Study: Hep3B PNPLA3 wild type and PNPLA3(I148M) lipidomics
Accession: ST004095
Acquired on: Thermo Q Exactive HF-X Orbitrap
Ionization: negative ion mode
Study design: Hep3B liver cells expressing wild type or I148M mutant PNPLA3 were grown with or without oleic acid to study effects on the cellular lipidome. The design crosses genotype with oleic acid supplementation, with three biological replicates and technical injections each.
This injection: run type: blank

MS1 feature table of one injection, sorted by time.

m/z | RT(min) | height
724.6893 | 20.47 | 2.6e4
257.2121 | 20.47 | 2.5e4
384.9501 | 20.47 | 2.4e4
313.2386 | 20.48 | 3.8e4
742.9227 | 20.48 | 2.7e4
482.3359 | 20.48 | 2.6e4
546.9278 | 20.48 | 2.5e4
398.3721 | 20.50 | 3.5e4
525.4513 | 20.50 | 3.4e4
231.9854 | 20.50 | 3.1e4
693.6778 | 20.50 | 2.9e4
225.0073 | 20.50 | 2.3e4
661.6510 | 20.51 | 6.1e4
703.5730 | 20.51 | 4.1e4
665.6743 | 20.51 | 3.2e4
317.9514 | 20.51 | 3.1e4
648.6388 | 20.51 | 3.0e4
613.5661 | 20.51 | 2.7e4
453.0139 | 20.51 | 2.5e4
243.1238 | 20.51 | 2.3e4
615.5032 | 20.53 | 4.0e4
688.9577 | 20.53 | 3.6e4
285.9084 | 20.53 | 3.4e4
245.9009 | 20.53 | 2.6e4
768.7538 | 20.53 | 2.3e4
563.5769 | 20.53 | 2.1e4
638.5932 | 20.54 | 4.3e4
541.4638 | 20.54 | 3.1e4
226.9111 | 20.54 | 2.7e4
647.6698 | 20.54 | 2.6e4
711.6542 | 20.54 | 2.3e4
441.3950 | 20.57 | 3.0e4
280.9667 | 20.57 | 2.4e4
521.4941 | 20.57 | 2.2e4
404.9293 | 20.57 | 2.0e4
803.8233 | 20.59 | 3.8e4
239.1287 | 20.59 | 2.7e4
498.9168 | 20.59 | 2.1e4
646.8565 | 20.60 | 3.6e4
619.6038 | 20.60 | 3.5e4
304.9143 | 20.60 | 3.0e4
212.9988 | 20.60 | 2.9e4
692.8564 | 20.60 | 2.9e4
795.6346 | 20.60 | 2.7e4
290.8658 | 20.60 | 2.3e4
662.6544 | 20.62 | 3.4e4
242.4976 | 20.62 | 2.8e4
437.4002 | 20.62 | 2.4e4
511.4363 | 20.62 | 2.2e4
326.9733 | 20.63 | 2.4e4
216.9807 | 20.65 | 4.1e4
792.8604 | 20.65 | 3.0e4
759.7598 | 20.65 | 2.8e4
553.5224 | 20.65 | 2.8e4
469.4263 | 20.65 | 2.6e4
566.9027 | 20.65 | 2.2e4
344.9792 | 20.66 | 5.3e4
486.0032 | 20.66 | 3.9e4
737.7025 | 20.66 | 2.5e4
540.5080 | 20.66 | 2.1e4
299.9797 | 20.68 | 3.3e4
1079.8579 | 20.68 | 3.1e4
717.6103 | 20.68 | 2.8e4
791.7852 | 20.68 | 2.8e4
776.7936 | 20.68 | 2.6e4
650.8684 | 20.68 | 2.4e4
560.4427 | 20.68 | 2.4e4
621.4746 | 20.68 | 2.4e4
653.6089 | 20.69 | 2.9e4
241.1078 | 20.69 | 2.7e4
815.5637 | 20.69 | 2.5e4
693.6771 | 20.71 | 2.9e4
812.5839 | 20.71 | 2.8e4
243.1236 | 20.71 | 2.3e4
229.1080 | 20.71 | 2.3e4
314.1123 | 20.71 | 2.2e4
493.4629 | 20.72 | 3.4e4
690.6852 | 20.72 | 3.3e4
497.4583 | 20.72 | 3.1e4
274.0881 | 20.72 | 2.9e4
527.4478 | 20.72 | 2.8e4
801.8077 | 20.72 | 2.5e4
398.3719 | 20.74 | 3.8e4
474.2861 | 20.74 | 2.9e4
549.5257 | 20.74 | 2.7e4
651.6577 | 20.75 | 3.9e4
296.8928 | 20.75 | 3.7e4
226.9847 | 20.75 | 3.1e4
260.9164 | 20.75 | 3.0e4
364.8800 | 20.75 | 2.5e4
672.8596 | 20.77 | 3.2e4
713.5375 | 20.78 | 3.7e4
732.6241 | 20.78 | 3.6e4
605.5883 | 20.78 | 3.1e4
599.5077 | 20.78 | 2.8e4
546.9266 | 20.78 | 2.5e4
248.8895 | 20.80 | 6.2e4
248.9485 | 20.80 | 5.3e4
621.4750 | 20.80 | 3.6e4
384.9497 | 20.80 | 3.4e4
249.0317 | 20.81 | 6.3e4
442.8940 | 20.81 | 5.2e4
522.9151 | 20.81 | 3.4e4
229.1443 | 20.81 | 2.9e4
304.9141 | 20.81 | 2.9e4
453.0136 | 20.81 | 2.7e4
212.9645 | 20.81 | 2.6e4
317.9653 | 20.81 | 2.5e4
271.2281 | 20.83 | 3.3e4
317.9513 | 20.83 | 2.7e4
587.4716 | 20.84 | 5.1e4
230.9860 | 20.84 | 3.1e4
376.9035 | 20.84 | 2.3e4
274.0880 | 20.86 | 3.1e4
653.6086 | 20.86 | 2.7e4
469.9134 | 20.86 | 2.6e4
247.8194 | 20.87 | 3.1e4
290.8658 | 20.87 | 2.8e4
1079.8578 | 20.87 | 2.6e4
497.4206 | 20.87 | 2.4e4
685.5061 | 20.88 | 3.9e4
229.0901 | 20.88 | 3.1e4
364.8801 | 20.88 | 2.9e4
795.6356 | 20.88 | 2.6e4
717.7484 | 20.88 | 2.2e4
280.8985 | 20.88 | 2.1e4
248.8857 | 20.90 | 5.5e4
215.1286 | 20.90 | 2.8e4
740.8480 | 20.90 | 2.3e4
269.1313 | 20.90 | 2.3e4
369.3374 | 20.91 | 3.9e4
713.5371 | 20.91 | 3.7e4
203.9285 | 20.91 | 3.2e4
299.9798 | 20.91 | 3.0e4
439.8884 | 20.91 | 2.8e4
231.9247 | 20.91 | 2.7e4
288.8652 | 20.91 | 2.3e4
1018.8395 | 20.93 | 3.1e4
575.4345 | 20.93 | 3.0e4
1008.9012 | 20.95 | 3.0e4
359.0708 | 20.95 | 3.0e4
541.4638 | 20.95 | 3.0e4
560.4435 | 20.95 | 2.9e4
355.3218 | 20.95 | 2.2e4
430.9276 | 20.95 | 2.1e4
781.6077 | 20.96 | 4.0e4
482.3356 | 20.96 | 3.5e4
458.3913 | 20.96 | 3.0e4
1013.8762 | 20.96 | 2.9e4
210.9158 | 20.96 | 2.5e4
778.6368 | 20.98 | 3.9e4
689.7164 | 20.98 | 2.9e4
823.8122 | 20.98 | 2.8e4
585.3436 | 20.98 | 2.2e4
1044.8596 | 20.99 | 3.0e4
328.9036 | 20.99 | 2.4e4
817.8392 | 21.00 | 3.2e4
522.9141 | 21.00 | 3.1e4
525.4517 | 21.00 | 3.1e4
302.8276 | 21.00 | 2.9e4
308.9162 | 21.00 | 2.7e4
683.6060 | 21.00 | 2.6e4
285.9088 | 21.00 | 2.4e4
214.2370 | 21.02 | 7.4e4
242.9946 | 21.02 | 4.5e4
226.9110 | 21.02 | 2.4e4
248.8900 | 21.04 | 6.3e4
241.1080 | 21.04 | 2.9e4
233.9359 | 21.04 | 2.6e4
731.7293 | 21.05 | 3.6e4
704.7001 | 21.05 | 3.4e4
679.6899 | 21.05 | 3.3e4
471.3870 | 21.05 | 3.2e4
384.9492 | 21.05 | 3.0e4
443.3729 | 21.05 | 2.7e4
703.6231 | 21.05 | 2.6e4
735.7233 | 21.06 | 5.7e4
743.6319 | 21.06 | 4.5e4
661.6860 | 21.06 | 2.7e4
675.6665 | 21.08 | 4.9e4
549.5256 | 21.08 | 2.6e4
243.1964 | 21.08 | 2.1e4
728.6035 | 21.10 | 4.2e4
770.9607 | 21.10 | 3.3e4
758.6500 | 21.10 | 3.2e4
662.6542 | 21.10 | 3.1e4
556.8810 | 21.10 | 2.6e4
243.1236 | 21.10 | 2.6e4
795.5887 | 21.10 | 2.5e4
672.8598 | 21.11 | 4.0e4
615.5027 | 21.11 | 3.4e4
285.2072 | 21.11 | 3.1e4
795.6326 | 21.11 | 3.1e4
509.4585 | 21.11 | 2.0e4
689.7176 | 21.13 | 3.5e4
484.4453 | 21.13 | 2.9e4
675.7007 | 21.13 | 2.6e4
248.9484 | 21.14 | 4.5e4
815.5637 | 21.14 | 3.4e4
613.5662 | 21.14 | 3.2e4
225.0074 | 21.14 | 2.3e4
770.5744 | 21.16 | 4.2e4
309.1713 | 21.16 | 3.6e4
759.6360 | 21.16 | 3.6e4
497.4578 | 21.16 | 3.5e4
690.6854 | 21.16 | 3.5e4
207.0883 | 21.16 | 3.2e4
299.2594 | 21.16 | 3.1e4
1013.8781 | 21.16 | 2.9e4
619.6392 | 21.16 | 2.4e4
650.5160 | 21.17 | 3.6e4
458.3915 | 21.17 | 3.3e4
621.4743 | 21.17 | 3.1e4
804.8267 | 21.17 | 2.9e4
665.6462 | 21.17 | 2.7e4
368.8895 | 21.17 | 2.3e4
299.9797 | 21.18 | 3.1e4
341.3060 | 21.18 | 2.9e4
430.9277 | 21.18 | 2.6e4
456.4144 | 21.18 | 2.4e4
245.9008 | 21.18 | 2.4e4
249.0338 | 21.20 | 6.1e4
557.5033 | 21.20 | 3.9e4
275.0765 | 21.20 | 2.8e4
441.3946 | 21.20 | 2.3e4
779.7477 | 21.21 | 4.2e4
493.4626 | 21.21 | 4.2e4
819.8176 | 21.21 | 3.4e4
437.3999 | 21.21 | 3.3e4
503.8811 | 21.21 | 2.9e4
633.6200 | 21.21 | 2.3e4
209.9266 | 21.21 | 2.1e4
745.7804 | 21.23 | 2.2e4
328.9802 | 21.23 | 2.0e4
599.5072 | 21.24 | 4.9e4
333.9381 | 21.24 | 3.6e4
203.9285 | 21.24 | 2.9e4
468.8966 | 21.26 | 5.5e4
296.8929 | 21.26 | 4.2e4
543.4447 | 21.26 | 2.5e4
792.8615 | 21.26 | 2.5e4
302.8294 | 21.27 | 3.3e4
330.0363 | 21.27 | 3.1e4
364.8798 | 21.27 | 2.9e4
795.6332 | 21.27 | 2.2e4
680.6646 | 21.29 | 3.1e4
227.1288 | 21.29 | 2.3e4
674.9347 | 21.30 | 4.7e4
239.1288 | 21.30 | 3.2e4
215.0922 | 21.30 | 2.1e4
248.8917 | 21.32 | 4.1e4
708.6961 | 21.32 | 3.4e4
581.1379 | 21.32 | 2.9e4
226.9847 | 21.32 | 2.9e4
591.5726 | 21.32 | 2.8e4
522.9861 | 21.32 | 2.5e4
689.7172 | 21.32 | 2.4e4
791.7861 | 21.33 | 3.5e4
661.6861 | 21.33 | 3.0e4
231.9247 | 21.33 | 3.0e4
1013.8773 | 21.33 | 2.6e4
371.9012 | 21.35 | 3.7e4
546.9263 | 21.35 | 3.4e4
226.9110 | 21.35 | 3.1e4
712.6912 | 21.35 | 2.9e4
204.0410 | 21.36 | 3.6e4
386.9398 | 21.36 | 3.4e4
701.6162 | 21.36 | 3.2e4
745.7442 | 21.36 | 3.1e4
713.5371 | 21.36 | 2.4e4
781.6078 | 21.38 | 5.5e4
724.8731 | 21.38 | 5.2e4
717.6107 | 21.38 | 4.4e4
737.7025 | 21.38 | 3.3e4
271.2281 | 21.38 | 3.3e4
764.6072 | 21.38 | 3.2e4
645.1511 | 21.38 | 3.1e4
689.6823 | 21.39 | 5.2e4
522.9142 | 21.39 | 3.9e4
851.8435 | 21.39 | 3.8e4
768.7542 | 21.39 | 3.8e4
230.9860 | 21.39 | 2.6e4
647.6717 | 21.39 | 2.3e4
1044.8581 | 21.39 | 2.2e4
229.0900 | 21.39 | 2.0e4
227.9816 | 21.41 | 4.9e4
717.7141 | 21.41 | 4.4e4
613.5654 | 21.41 | 3.8e4
598.5489 | 21.41 | 3.4e4
680.6646 | 21.41 | 3.0e4
274.0878 | 21.41 | 3.0e4
619.6407 | 21.41 | 2.9e4
486.0030 | 21.41 | 2.8e4
560.4431 | 21.42 | 2.8e4
651.5163 | 21.42 | 2.3e4
525.4709 | 21.44 | 6.3e4
212.9990 | 21.44 | 3.6e4
679.6895 | 21.44 | 3.3e4
643.5345 | 21.45 | 3.1e4
566.9028 | 21.45 | 3.0e4
456.4140 | 21.45 | 2.6e4
213.1129 | 21.45 | 2.3e4
845.8701 | 21.47 | 4.4e4
549.5256 | 21.47 | 3.6e4
718.7171 | 21.47 | 3.5e4
593.4442 | 21.47 | 3.0e4
693.7056 | 21.47 | 2.8e4
740.7228 | 21.48 | 4.2e4
297.1620 | 21.48 | 3.6e4
330.0362 | 21.48 | 3.4e4
512.4766 | 21.48 | 3.3e4
707.7225 | 21.48 | 2.7e4
795.7810 | 21.49 | 5.4e4
703.6980 | 21.49 | 4.8e4
829.8382 | 21.49 | 3.5e4
453.0137 | 21.49 | 3.4e4
313.9712 | 21.49 | 2.7e4
407.1689 | 21.51 | 3.9e4
795.5885 | 21.53 | 4.2e4
553.5019 | 21.53 | 4.0e4
661.6869 | 21.53 | 3.8e4
233.9898 | 21.53 | 2.0e4
531.4086 | 21.54 | 6.8e4
665.6736 | 21.54 | 4.0e4
819.8171 | 21.54 | 3.2e4
506.9821 | 21.54 | 2.9e4
888.9215 | 21.54 | 2.8e4
274.0879 | 21.54 | 2.6e4
688.9575 | 21.56 | 3.8e4
313.2749 | 21.56 | 3.1e4
672.8596 | 21.56 | 3.1e4
247.8195 | 21.56 | 2.7e4
549.4504 | 21.56 | 2.6e4
362.9411 | 21.56 | 2.4e4
559.4401 | 21.57 | 7.1e4
215.1285 | 21.57 | 4.4e4
795.6353 | 21.57 | 4.2e4
647.6713 | 21.57 | 3.6e4
736.7272 | 21.57 | 3.4e4
229.1080 | 21.57 | 3.2e4
503.9363 | 21.57 | 2.4e4
317.9515 | 21.58 | 3.3e4
469.4261 | 21.58 | 3.3e4
245.9008 | 21.58 | 3.2e4
577.5565 | 21.58 | 3.1e4
780.7522 | 21.58 | 2.3e4
625.5775 | 21.60 | 5.5e4
312.1721 | 21.60 | 4.5e4
299.9797 | 21.60 | 3.8e4
248.9362 | 21.60 | 2.7e4
690.9543 | 21.60 | 2.6e4
535.4344 | 21.60 | 2.4e4
507.4778 | 21.60 | 2.4e4
1018.8406 | 21.62 | 3.4e4
210.9161 | 21.62 | 3.3e4
759.7963 | 21.62 | 3.1e4
589.4872 | 21.62 | 2.1e4
505.9395 | 21.63 | 3.1e4
456.4140 | 21.63 | 2.8e4
362.8755 | 21.63 | 2.7e4
243.1961 | 21.63 | 2.5e4
261.0104 | 21.63 | 2.3e4
501.4412 | 21.63 | 2.1e4
529.4718 | 21.65 | 4.8e4
315.2540 | 21.65 | 4.6e4
643.5346 | 21.65 | 3.6e4
773.7759 | 21.65 | 3.5e4
879.8744 | 21.65 | 3.4e4
623.5992 | 21.65 | 3.2e4
796.7851 | 21.65 | 3.1e4
581.1384 | 21.65 | 2.7e4
239.0923 | 21.66 | 6.8e4
204.9702 | 21.66 | 6.3e4
248.8857 | 21.66 | 5.6e4
818.8432 | 21.66 | 3.6e4
873.9024 | 21.66 | 3.6e4
653.6086 | 21.66 | 3.6e4
248.9695 | 21.66 | 3.5e4
401.9255 | 21.66 | 3.3e4
522.9142 | 21.66 | 3.1e4
439.8880 | 21.66 | 3.1e4
472.4077 | 21.66 | 2.3e4
304.9144 | 21.66 | 2.0e4
482.3358 | 21.68 | 3.8e4
497.4206 | 21.68 | 3.1e4
225.0074 | 21.68 | 2.6e4
249.0310 | 21.69 | 6.5e4
627.5394 | 21.69 | 3.2e4
280.8985 | 21.69 | 3.2e4
659.4538 | 21.69 | 2.7e4
221.1544 | 21.70 | 4.4e4
317.9653 | 21.70 | 3.2e4
801.8072 | 21.70 | 2.8e4
443.3732 | 21.70 | 2.8e4
203.9285 | 21.70 | 2.6e4
289.2003 | 21.70 | 2.0e4
578.8690 | 21.72 | 4.3e4
752.7205 | 21.72 | 3.4e4
509.4028 | 21.72 | 2.3e4
250.1091 | 21.73 | 3.4e4
